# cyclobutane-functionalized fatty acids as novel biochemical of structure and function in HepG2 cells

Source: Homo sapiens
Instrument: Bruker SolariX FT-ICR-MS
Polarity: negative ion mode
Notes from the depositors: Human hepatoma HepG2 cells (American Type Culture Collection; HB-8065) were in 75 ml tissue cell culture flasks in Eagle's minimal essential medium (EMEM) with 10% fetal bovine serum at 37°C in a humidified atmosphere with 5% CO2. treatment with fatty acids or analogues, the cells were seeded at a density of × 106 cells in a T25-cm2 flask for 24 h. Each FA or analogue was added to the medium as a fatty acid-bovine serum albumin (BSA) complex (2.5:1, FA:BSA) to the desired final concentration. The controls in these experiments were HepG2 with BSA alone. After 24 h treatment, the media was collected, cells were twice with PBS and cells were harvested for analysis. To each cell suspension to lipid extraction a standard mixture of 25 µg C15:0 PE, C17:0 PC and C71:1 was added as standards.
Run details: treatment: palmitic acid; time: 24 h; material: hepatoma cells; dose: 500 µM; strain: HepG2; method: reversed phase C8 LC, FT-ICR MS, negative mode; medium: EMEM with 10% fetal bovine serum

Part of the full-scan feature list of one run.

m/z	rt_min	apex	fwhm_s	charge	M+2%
671.069	0.82	7.4e4	9	-	-
827.083	0.90	8.1e4	22	-	-
649.673	1.15	7.1e4	4	-	-
671.068	1.48	8.7e4	4	-	-
827.081	1.56	1.1e5	19	-	-
671.070	2.03	7.6e4	10	-	-
671.069	2.59	9.5e4	18	-	-
520.903	2.73	1.1e5	5	-	-
671.068	3.47	8.3e4	5	-	-
827.081	3.57	8.2e4	8	-	-
1703.923	3.84	6.7e4	7	-	-
671.068	4.62	6.2e4	6	-	-
650.127	4.90	7.9e4	11	-	-
827.083	4.93	6.9e4	7	-	-
827.085	5.11	1.0e5	4	-	-
827.085	5.45	8.9e4	20	-	-
671.068	5.87	8.6e4	19	-	-
827.082	5.87	8.4e4	6	-	-
671.067	6.37	7.1e4	5	-	-
827.083	6.38	1.1e5	5	-	-
649.948	7.19	6.4e4	10	-	-
650.855	7.22	6.5e4	10	-	-
827.084	7.32	1.0e5	10	-	-
671.068	7.88	1.0e5	9	-	-
827.085	8.04	9.9e4	15	-	-
671.068	8.36	7.5e4	6	-	-
671.069	8.65	1.1e5	7	-	-
671.069	8.89	1.2e5	15	-	-
827.084	9.58	1.1e5	46	-	-
649.484	10.19	6.7e4	5	-	-
650.008	10.46	6.0e4	10	-	-
827.084	10.51	1.1e5	15	-	-
671.069	10.61	9.6e4	12	-	-
671.069	10.82	1.1e5	8	-	-
450.147	11.02	1.2e5	15	-	-
671.068	11.06	8.7e4	13	-	-
827.083	11.19	1.2e5	10	-	-
671.068	11.48	1.0e5	31	-	-
450.148	11.55	1.3e5	15	-	-
459.196	11.61	1.3e5	40	-	-
827.084	11.94	8.9e4	23	-	-
827.085	12.08	1.0e5	5	-	-
671.068	12.14	1.2e5	26	-	-
981.100	12.35	1.0e5	4	-	-
827.083	12.35	1.0e5	7	-	-
671.068	12.42	1.1e5	4	-	-
758.029	12.49	1.1e5	7	-	-
827.084	12.63	8.7e4	13	-	-
448.169	12.69	1.4e5	11	-	-
421.150	12.72	1.1e5	10	-	-
671.068	12.82	1.1e5	24	-	-
827.083	12.84	1.2e5	4	-	-
671.068	13.12	1.2e5	10	-	-
649.780	13.36	8.1e4	8	-	-
649.759	13.42	1.0e5	9	-	-
827.082	13.48	8.0e4	7	-	-
776.527	13.69	1.0e5	8	-	-
433.136	13.81	7.0e4	7	-	-
388.151	13.95	1.1e5	16	-	-
265.146	14.04	8.8e4	16	-	-
776.526	14.23	1.3e5	31	-	-
827.084	14.27	9.0e4	10	-	-
828.555	14.33	1.2e5	21	-	-
807.576	14.59	9.9e4	13	-	-
644.947	14.81	9.8e4	7	-	-
671.069	14.90	9.8e4	17	-	-
827.085	15.01	1.2e5	24	-	-
803.543	15.13	9.2e4	7	-	-
671.068	15.19	9.9e4	34	-	-
311.166	15.39	1.0e5	13	-	-
803.544	15.68	1.2e5	13	-	-
777.530	15.68	1.1e5	44	-	-
649.714	15.72	6.1e4	4	-	-
450.257	15.83	1.0e5	13	-	-
829.559	15.84	1.2e5	30	-	-
832.585	15.89	9.6e4	9	-	-
524.271	16.02	7.0e4	5	-	-
451.260	16.08	8.9e4	7	-	-
387.229	16.10	1.1e5	7	-	-
981.099	16.28	9.6e4	11	-	-
855.572	16.32	1.2e5	9	-	-
749.564	16.32	7.6e4	11	-	-
790.541	16.37	1.2e5	16	-	-
220.178	16.37	1.1e5	9	-	-
805.560	16.40	9.5e4	4	-	-
808.578	16.41	1.1e5	30	-	-
744.938	16.47	8.8e4	8	-	-
621.381	16.51	1.2e5	10	-	-
981.099	16.53	1.0e5	9	-	-
803.544	16.53	1.0e5	9	-	-
385.234	16.63	1.3e5	6	-	-
827.084	16.68	1.1e5	62	-	-
671.068	16.93	1.1e5	55	-	-
805.560	16.98	7.6e4	12	-	-
833.590	17.07	8.7e4	8	-	-
803.544	17.35	9.7e4	10	-	-
833.589	17.38	9.6e4	14	-	-
854.569	17.47	1.1e5	5	-	-
816.556	17.48	1.1e5	6	-	-
502.287	17.51	9.8e4	8	-	-
854.570	17.60	1.1e5	4	-	-
805.560	17.62	1.1e5	22	-	-
808.578	17.63	1.3e5	33	-	-
150.763	17.63	9.2e4	11	-	-
803.544	17.66	1.1e5	23	-	-
564.321	17.66	5.5e4	10	-	-
653.288	17.77	9.9e4	6	-	-
805.559	17.81	1.1e5	5	-	-
777.530	17.90	9.9e4	15	-	-
339.230	17.96	1.4e5	9	-	-
827.083	18.01	1.2e5	54	-	-
805.560	18.02	7.2e4	6	-	-
803.546	18.04	8.2e4	9	-	-
478.280	18.04	8.0e4	7	-	-
829.559	18.07	1.1e5	9	-	-
791.545	18.17	7.6e4	4	-	-
671.068	18.19	1.1e5	47	-	-
833.591	18.37	8.6e4	6	-	-
327.230	18.37	7.9e4	13	-	-
253.216	18.49	1.3e5	13	-	-
857.652	18.52	8.6e4	7	-	-
583.484	18.56	1.2e5	12	-	-
803.544	18.65	9.7e4	4	-	-
827.084	18.74	1.1e5	26	-	-
803.544	18.77	1.2e5	14	-	-
816.556	18.78	1.3e5	22	-	-
425.265	18.80	1.0e5	6	-	-
279.231	19.05	7.0e4	15	-	-
747.549	19.07	1.2e5	6	-	-
367.261	19.07	8.9e4	8	-	-
303.231	19.17	1.2e5	24	-	-
816.556	19.23	1.3e5	69	-	-
540.311	19.29	8.9e4	6	-	-
806.592	19.31	1.0e5	13	-	-
180.115	19.31	7.6e4	19	-	-
855.572	19.34	8.4e4	6	-	-
540.331	19.40	1.1e5	20	-	-
975.612	19.41	8.8e4	8	-	-
671.068	19.43	1.1e5	21	-	-
806.592	19.47	1.1e5	15	-	-
397.270	19.56	9.1e4	10	-	-
506.318	19.64	9.3e4	16	-	-
857.653	19.71	1.3e5	48	-	-
1016.794	19.80	1.1e5	9	-	-
671.069	19.93	9.1e4	31	-	-
857.653	19.95	1.2e5	11	-	-
806.592	19.99	1.1e5	10	-	-
269.210	20.01	5.1e4	6	-	-
829.558	20.02	9.0e4	6	-	-
803.543	20.04	1.1e5	17	-	-
779.546	20.04	9.5e4	7	-	-
855.573	20.14	1.2e5	9	-	-
857.652	20.17	1.1e5	8	-	-
827.084	20.19	1.3e5	33	-	-
816.555	20.19	1.2e5	15	-	-
817.560	20.20	1.0e5	5	-	-
804.537	20.22	1.3e5	22	-	-
806.593	20.25	1.1e5	14	-	-
803.545	20.25	7.2e4	8	-	-
403.302	20.46	1.3e5	12	-	-
501.307	20.52	9.8e4	5	-	-
268.875	20.55	8.8e4	186	-	-
720.467	20.61	7.8e4	6	-	-
806.592	20.62	1.3e5	30	-	-
803.545	20.62	8.4e4	16	-	-
671.069	20.71	1.1e5	29	-	-
807.556	20.76	1.1e5	4	-	-
854.569	20.76	8.4e4	14	-	-
805.540	20.80	1.1e5	21	-	-
791.545	20.80	1.0e5	19	-	-
827.084	20.86	8.0e4	7	-	-
648.962	20.89	8.7e4	4	-	-
805.579	20.95	1.1e5	5	-	-
854.570	21.04	1.2e5	10	-	-
649.794	21.10	6.5e4	7	-	-
804.522	21.13	1.2e5	4	-	-
776.582	21.18	1.3e5	16	-	-
827.084	21.19	1.0e5	16	-	-
649.336	21.19	7.7e4	8	-	-
276.875	21.22	6.4e4	7	-	-
805.580	21.24	1.1e5	9	-	-
804.526	21.25	1.3e5	8	-	-
1044.822	21.33	9.6e4	8	-	-
567.526	21.34	1.2e5	7	-	-
827.084	21.34	1.0e5	12	-	-
776.581	21.43	1.2e5	4	-	-
806.592	21.43	9.4e4	12	-	-
777.530	21.46	1.3e5	22	-	-
833.591	21.47	1.3e5	24	-	-
831.642	21.47	7.9e4	4	-	-
857.653	21.55	1.0e5	8	-	-
805.580	21.61	1.3e5	9	-	-
804.526	21.62	1.3e5	28	-	-
804.587	21.62	1.2e5	13	-	-
402.298	21.62	6.6e4	8	-	-
832.572	21.65	1.3e5	11	-	-
776.583	21.68	1.2e5	16	-	-
671.069	21.70	1.1e5	14	-	-
802.542	21.74	1.2e5	9	-	-
148.642	21.98	1.1e5	6	-	-
